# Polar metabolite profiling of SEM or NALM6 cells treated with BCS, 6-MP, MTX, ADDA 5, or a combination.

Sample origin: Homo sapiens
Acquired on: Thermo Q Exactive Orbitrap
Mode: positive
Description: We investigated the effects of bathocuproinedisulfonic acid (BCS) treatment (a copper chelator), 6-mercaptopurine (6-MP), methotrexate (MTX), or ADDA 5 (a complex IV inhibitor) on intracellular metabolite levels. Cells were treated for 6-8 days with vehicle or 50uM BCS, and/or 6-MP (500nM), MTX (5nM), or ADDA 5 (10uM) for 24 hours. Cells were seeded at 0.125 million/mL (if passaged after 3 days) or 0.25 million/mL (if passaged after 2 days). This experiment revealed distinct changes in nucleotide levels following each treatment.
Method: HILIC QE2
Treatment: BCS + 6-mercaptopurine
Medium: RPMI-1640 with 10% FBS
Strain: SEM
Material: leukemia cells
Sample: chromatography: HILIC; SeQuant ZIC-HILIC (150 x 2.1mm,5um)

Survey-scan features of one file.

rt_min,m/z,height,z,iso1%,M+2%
14.86,167.104,3.3e5,-,-,-
14.86,175.128,2.5e5,-,-,-
14.86,116.071,2.4e5,-,-,-
14.86,175.129,1.4e5,-,-,-
14.88,138.105,2.7e5,-,-,-
14.91,128.953,4.3e5,-,-,-
14.91,185.120,1.3e5,-,-,-
14.99,521.064,6.0e5,1,19,10
15.01,543.047,1.9e5,1,37,-
15.16,139.123,1.7e5,-,-,-
15.60,218.186,1.5e5,-,-,-
15.66,74.096,8.1e5,-,-,-
15.89,456.938,4.2e5,1,18,8
15.91,430.000,3.2e5,1,16,9
15.91,434.956,3.1e5,1,15,8
16.17,207.098,1.3e5,-,-,-
16.30,276.195,1.0e6,-,-,-
16.33,128.954,7.5e5,-,-,-
16.35,172.133,1.4e5,-,-,-
16.43,277.199,2.3e5,1,10,-
16.48,798.997,1.8e5,-,-,-
16.95,128.954,8.9e5,-,-,-
16.95,176.103,7.6e5,-,-,-
17.21,128.954,8.9e5,-,-,-
17.34,421.000,1.5e5,1,19,-
17.54,128.954,1.1e6,-,-,-
17.72,128.954,1.4e6,-,-,-
17.83,143.040,1.8e5,-,-,-
17.91,142.939,2.0e5,-,-,-
17.98,374.903,1.6e5,1,19,-
17.98,135.077,1.5e5,-,-,-
18.27,296.926,1.4e5,-,-,-
18.35,164.921,6.4e5,-,-,-
18.35,186.944,3.5e5,1,16,15
18.35,144.927,3.2e5,-,-,-
18.35,202.922,1.6e5,-,-,-
18.35,164.930,1.6e5,-,-,-
18.35,186.912,1.2e5,-,-,-
18.37,204.913,2.9e5,-,-,-
18.37,226.936,2.5e5,1,10,14
18.40,292.908,2.5e5,-,-,-
18.40,310.877,2.5e5,-,-,-
18.40,270.884,1.9e5,-,-,-
18.40,376.848,1.9e5,-,-,-
18.40,163.112,1.6e5,-,-,-
18.40,358.880,1.5e5,-,-,-
18.40,398.872,1.2e5,-,-,-
18.42,464.844,1.3e5,-,-,-
18.42,416.841,1.3e5,-,-,-
18.55,316.188,2.2e5,-,-,-
18.57,149.023,1.4e6,-,-,-
18.57,180.964,1.5e5,-,-,-
18.62,186.912,1.5e5,-,-,-
18.62,215.223,1.3e5,-,-,-
18.65,237.164,1.6e5,-,-,-
18.65,75.200,1.3e5,-,-,-
18.65,266.172,1.2e5,-,-,-
18.67,84.963,4.7e5,-,-,-
18.67,113.107,2.1e5,-,-,-
18.70,128.944,6.1e5,-,-,-
18.70,128.993,4.0e5,-,-,-
18.70,584.312,1.8e5,-,-,-
18.70,72.757,1.5e5,-,-,-
18.70,111.092,1.3e5,-,-,-
18.72,128.914,7.4e5,-,-,-
18.72,128.963,5.7e5,-,-,-
18.72,862.809,4.1e5,-,-,-
18.72,504.804,4.1e5,-,-,-
18.72,320.904,3.1e5,-,-,-
18.72,960.256,2.2e5,-,-,-
18.72,433.330,1.9e5,-,-,-
18.72,77.642,1.7e5,-,-,-
18.72,209.942,1.4e5,-,-,-
18.74,274.897,9.5e5,-,-,-
18.74,234.929,9.1e5,-,-,-
18.74,234.908,7.9e5,-,-,-
18.74,316.920,7.0e5,-,-,-
18.74,340.903,6.4e5,-,-,-
18.74,771.782,6.1e5,-,-,-
18.74,398.840,5.8e5,-,-,-
18.74,169.949,5.1e5,-,-,-
18.74,910.721,4.8e5,-,-,-
18.74,274.890,4.0e5,-,-,-
18.74,572.821,3.9e5,-,-,-
18.74,528.854,3.8e5,-,-,-
18.74,979.764,3.6e5,-,-,-
18.74,656.830,3.0e5,-,-,-
18.74,923.683,2.2e5,-,-,-
18.74,655.329,2.0e5,-,-,-
18.74,275.029,1.7e5,-,-,-
18.74,95.217,1.4e5,-,-,-
18.77,550.838,1.1e6,-,-,-
18.77,292.876,1.1e6,-,-,-
18.77,791.792,9.6e5,-,-,-
18.77,656.801,8.5e5,-,-,-
18.77,729.791,8.4e5,-,-,-
18.77,954.684,8.4e5,-,-,-
18.77,593.806,6.4e5,-,-,-
18.77,637.795,6.3e5,1,40,-
18.77,970.744,5.9e5,-,-,-
18.77,84.963,5.1e5,-,-,-
18.77,170.950,4.5e5,-,-,-
18.77,708.310,4.5e5,-,-,-
18.77,751.773,4.5e5,-,-,-
18.77,169.980,4.0e5,-,-,-
18.77,582.339,3.6e5,2,70,-
18.77,311.219,3.0e5,-,-,-
18.77,885.796,2.9e5,-,-,-
18.77,465.886,2.7e5,-,-,-
18.77,542.321,2.6e5,-,-,-
18.77,889.743,2.4e5,-,-,-
18.77,72.758,2.4e5,-,-,-
18.77,700.795,2.4e5,-,-,-
18.77,315.936,2.4e5,-,-,-
18.77,464.857,2.1e5,-,-,-
18.77,136.112,1.8e5,-,-,-
18.77,784.776,1.7e5,-,-,-
18.79,212.936,1.5e6,-,-,-
18.79,623.828,1.4e6,1,14,-
18.79,950.738,9.5e5,1,25,-
18.79,539.847,9.5e5,-,-,-
18.79,583.810,9.1e5,-,-,-
18.79,811.801,8.2e5,-,-,-
18.79,332.868,7.8e5,-,-,-
18.79,848.718,7.4e5,-,-,-
18.79,895.784,6.9e5,-,-,-
18.79,477.846,6.4e5,-,-,-
18.79,886.762,6.1e5,-,-,-
18.79,740.783,6.0e5,-,-,-
18.79,572.804,5.9e5,-,-,-
18.79,497.855,5.7e5,-,-,-
18.79,625.802,5.2e5,-,-,-
18.79,817.718,3.9e5,-,-,-
18.79,823.294,3.9e5,2,124,-
18.79,438.832,3.9e5,-,-,-
18.79,793.764,3.8e5,-,-,-
18.79,804.726,3.7e5,-,-,-
18.79,835.755,3.6e5,-,-,-
18.79,730.293,3.3e5,-,-,-
18.79,462.877,2.6e5,-,-,-
18.79,213.146,2.6e5,-,-,-
18.79,919.737,2.6e5,-,-,-
18.79,750.301,2.4e5,-,-,-
18.79,467.343,2.2e5,-,-,-
18.79,657.303,2.2e5,-,-,-
18.79,70.315,2.0e5,-,-,-
18.82,561.828,1.4e6,-,-,-
18.82,718.801,1.2e6,-,-,-
18.82,612.837,1.1e6,-,-,-
18.82,645.810,1.0e6,-,-,-
18.82,864.783,1.0e6,1,20,-
18.82,687.800,9.1e5,-,-,-
18.82,694.846,9.0e5,-,-,-
18.82,870.701,8.5e5,-,-,-
18.82,813.773,8.0e5,-,-,-
18.82,917.766,7.5e5,-,-,-
18.82,866.758,7.4e5,-,-,-
18.82,709.782,7.1e5,-,-,-
18.82,932.701,6.5e5,-,-,-
18.82,398.884,6.1e5,-,-,-
18.82,674.836,6.1e5,-,-,-
18.82,959.756,5.2e5,-,-,-
18.82,976.665,4.5e5,-,-,-
18.82,784.735,4.5e5,-,-,-
18.82,73.196,3.5e5,-,-,-
18.82,666.320,3.4e5,2,61,-
18.82,544.797,3.0e5,-,-,-
18.82,770.311,2.9e5,-,-,-
18.82,447.347,2.9e5,-,-,-
18.82,317.915,2.7e5,-,-,-
18.82,624.330,2.4e5,2,82,-
18.82,112.112,2.3e5,-,-,-
18.82,73.195,2.2e5,-,-,-
18.82,689.773,2.1e5,-,-,-
18.82,89.107,2.0e5,-,-,-
18.82,85.219,1.9e5,-,-,-
18.82,70.753,1.8e5,-,-,-
18.82,119.089,1.3e5,-,-,-
18.84,605.791,1.4e6,-,-,-
18.84,128.961,1.3e6,-,-,-
18.84,780.801,1.2e6,-,-,-
18.84,696.818,1.2e6,-,-,-
18.84,685.828,1.1e6,-,-,-
18.84,707.810,1.1e6,1,20,-
18.84,875.774,1.1e6,-,-,-
18.84,769.809,1.1e6,-,-,-
18.84,435.855,1.0e6,-,-,-
18.84,625.787,9.7e5,-,-,-
18.84,643.837,9.3e5,1,18,-
18.84,853.792,8.4e5,-,-,-
18.84,727.819,8.3e5,-,-,-
18.84,610.864,7.2e5,-,-,-
18.84,802.782,7.2e5,-,-,-
18.84,778.827,7.0e5,-,-,-
18.84,937.774,4.7e5,-,-,-
18.84,946.791,4.1e5,-,-,-
18.84,926.783,3.7e5,-,-,-
18.84,842.800,3.7e5,-,-,-
18.84,686.329,3.6e5,-,-,-
18.84,972.719,3.3e5,-,-,-
18.84,422.884,3.2e5,-,-,-
18.84,812.303,2.8e5,-,-,-
18.84,815.746,2.8e5,-,-,-
18.84,753.745,2.6e5,-,-,-
18.84,75.200,2.2e5,-,-,-
18.84,634.848,2.2e5,-,-,-
18.84,532.832,2.0e5,-,-,-
18.84,86.974,1.6e5,-,-,-
18.84,82.089,1.6e5,-,-,-
18.84,316.906,1.2e5,-,-,-
18.86,634.819,1.3e6,-,-,-
18.86,749.800,1.2e6,-,-,-
18.86,603.819,1.1e6,-,-,-
18.86,274.925,1.0e6,-,-,-
18.86,594.803,9.8e5,-,-,-
18.86,413.859,9.4e5,-,-,-
18.86,601.847,7.3e5,-,-,-
18.86,948.764,7.2e5,-,-,-
18.86,678.767,6.9e5,-,-,-
18.86,129.139,6.6e5,-,-,-
18.86,84.963,5.2e5,-,-,-
18.86,274.935,5.1e5,-,-,-
18.86,939.747,5.0e5,-,-,-
18.86,824.764,4.5e5,-,-,-
18.86,677.310,4.0e5,2,131,-
18.86,834.284,3.6e5,-,-,-
18.86,559.855,3.4e5,-,-,-
18.86,635.320,3.3e5,-,-,-
18.86,356.913,3.2e5,-,-,-
18.86,877.746,3.1e5,-,-,-
18.86,400.837,3.0e5,-,-,-
18.86,500.330,2.8e5,-,-,-
18.86,250.949,2.7e5,-,-,-
18.86,446.877,2.7e5,-,-,-
18.86,854.293,2.6e5,-,-,-
18.86,762.763,2.6e5,-,-,-
18.86,739.312,2.6e5,-,-,-
18.86,865.286,2.6e5,2,78,-
18.86,77.640,2.5e5,-,-,-
18.86,644.338,2.4e5,2,71,-
18.86,728.321,2.3e5,-,-,-
18.86,104.008,2.3e5,-,-,-
18.86,678.812,2.3e5,-,-,-
18.86,994.701,2.2e5,-,-,-
18.86,425.287,2.1e5,-,-,-
18.86,193.131,2.0e5,-,-,-
18.86,551.340,1.9e5,-,-,-
18.86,100.752,1.6e5,-,-,-
18.89,382.878,1.5e6,-,-,-
18.89,519.839,1.1e6,-,-,-
18.89,234.930,8.5e5,-,-,-
18.89,711.754,8.1e5,-,-,-
18.89,667.792,7.9e5,-,-,-
18.89,855.764,7.5e5,-,-,-
18.89,897.756,5.5e5,-,-,-
18.89,413.265,4.7e5,-,-,-
18.89,526.831,3.9e5,-,-,-
18.89,613.338,3.9e5,-,-,-
18.89,837.718,3.7e5,-,-,-
18.89,890.700,3.5e5,-,-,-
18.89,540.348,3.1e5,-,-,-
18.89,908.745,3.0e5,-,-,-
18.89,761.292,2.7e5,-,-,-
18.89,70.754,2.6e5,-,-,-
18.89,315.905,2.4e5,-,-,-
18.89,302.905,2.3e5,-,-,-
18.89,357.908,2.3e5,-,-,-
18.89,440.829,2.2e5,-,-,-
18.89,226.904,2.2e5,-,-,-
18.89,845.274,1.9e5,-,-,-
18.89,84.970,1.5e5,-,-,-
18.91,833.784,9.3e5,-,-,-
18.91,531.832,5.2e5,-,-,-
18.91,758.818,4.9e5,-,-,-
18.91,128.939,4.5e5,-,-,-
18.91,128.966,4.3e5,-,-,-
18.91,981.738,3.7e5,-,-,-
18.91,404.886,3.3e5,-,-,-
18.91,907.274,2.7e5,-,-,-
18.91,593.330,2.3e5,-,-,-
18.91,722.777,1.9e5,-,-,-
18.91,743.758,1.6e5,-,-,-
18.91,79.647,1.6e5,-,-,-
18.91,209.973,1.5e5,-,-,-
18.94,128.992,6.3e5,-,-,-
18.94,84.964,5.7e5,-,-,-
18.94,128.969,5.3e5,-,-,-
18.94,731.752,4.7e5,-,-,-
18.94,918.267,2.6e5,-,-,-
18.94,180.964,1.7e5,-,-,-
18.94,140.971,1.6e5,-,-,-
18.96,157.083,8.1e5,-,-,-
18.96,466.856,5.4e5,-,-,-
18.96,888.739,4.7e5,-,-,-
18.96,128.964,4.5e5,-,-,-
18.96,128.916,4.1e5,-,-,-
18.96,633.849,4.0e5,-,-,-
18.96,393.863,3.5e5,-,-,-
18.96,294.873,3.4e5,-,-,-
18.96,781.301,2.5e5,-,-,-
18.96,606.294,2.3e5,-,-,-
18.96,334.865,2.2e5,-,-,-
18.98,358.918,3.2e5,-,-,-
18.98,248.931,2.5e5,-,-,-
18.98,168.939,2.3e5,-,-,-
18.98,274.788,1.5e5,-,-,-
18.98,235.012,1.2e5,-,-,-
19.01,699.795,4.2e5,-,-,-
19.01,234.077,2.2e5,-,-,-
19.03,186.912,1.5e5,-,-,-
19.06,128.993,4.0e5,-,-,-
19.06,941.718,1.8e5,-,-,-
19.08,84.964,3.1e5,-,-,-
19.08,202.922,1.6e5,-,-,-
19.11,204.913,1.3e5,-,-,-
19.13,128.941,1.4e5,-,-,-
19.20,164.920,1.5e5,-,-,-
19.30,674.746,2.1e5,-,-,-
19.30,440.838,1.5e5,-,-,-
19.33,568.784,4.3e5,-,-,-
19.33,224.912,1.7e5,-,-,-
19.33,608.802,1.3e5,-,-,-
19.33,780.711,1.3e5,-,-,-
19.33,692.783,1.3e5,-,-,-
19.33,652.766,1.2e5,-,-,-
19.35,356.855,1.3e6,1,4,8
19.35,396.848,9.5e5,1,4,-
19.35,462.820,6.4e5,-,-,-
19.35,502.812,4.4e5,-,-,-
19.35,334.873,2.1e5,-,-,-
19.35,608.776,2.0e5,-,-,-
19.35,418.856,1.7e5,-,-,-
19.35,630.783,1.3e5,-,-,-
19.35,524.820,1.2e5,-,-,-
19.38,184.920,1.1e6,-,-,-
19.38,584.758,2.6e5,-,-,-
19.38,690.721,1.3e5,-,-,-
19.40,412.822,6.5e5,-,-,-
19.40,478.794,4.7e5,-,-,-
19.40,518.787,2.8e5,-,-,-
19.40,600.732,1.9e5,-,-,-
19.43,306.858,1.3e6,-,-,-
19.43,372.829,9.0e5,-,-,-
19.43,494.768,3.5e5,-,-,-
19.43,308.856,1.8e5,-,-,-
19.43,534.760,1.6e5,-,-,-
19.43,434.830,1.2e5,-,-,-
19.46,428.796,4.5e5,-,-,-
19.46,550.734,1.4e5,-,-,-
19.46,390.801,1.4e5,-,-,-
19.46,616.705,1.3e5,-,-,-
19.46,350.847,1.3e5,-,-,-
19.48,388.803,6.7e5,-,-,-
19.48,444.770,3.5e5,-,-,-
19.48,510.742,3.2e5,-,-,-
19.48,632.679,1.5e5,-,-,-
19.48,366.821,1.3e5,-,-,-
19.51,78.956,1.3e6,-,-,-
19.51,322.832,1.1e6,1,3,-
19.51,200.894,7.6e5,-,-,-
19.63,276.831,1.5e5,-,-,-
19.66,96.928,5.7e5,-,-,-
19.66,232.842,2.0e5,-,-,-
19.68,316.785,2.3e5,-,-,-
19.68,180.872,1.8e5,-,-,-
19.71,560.726,1.3e5,-,-,-
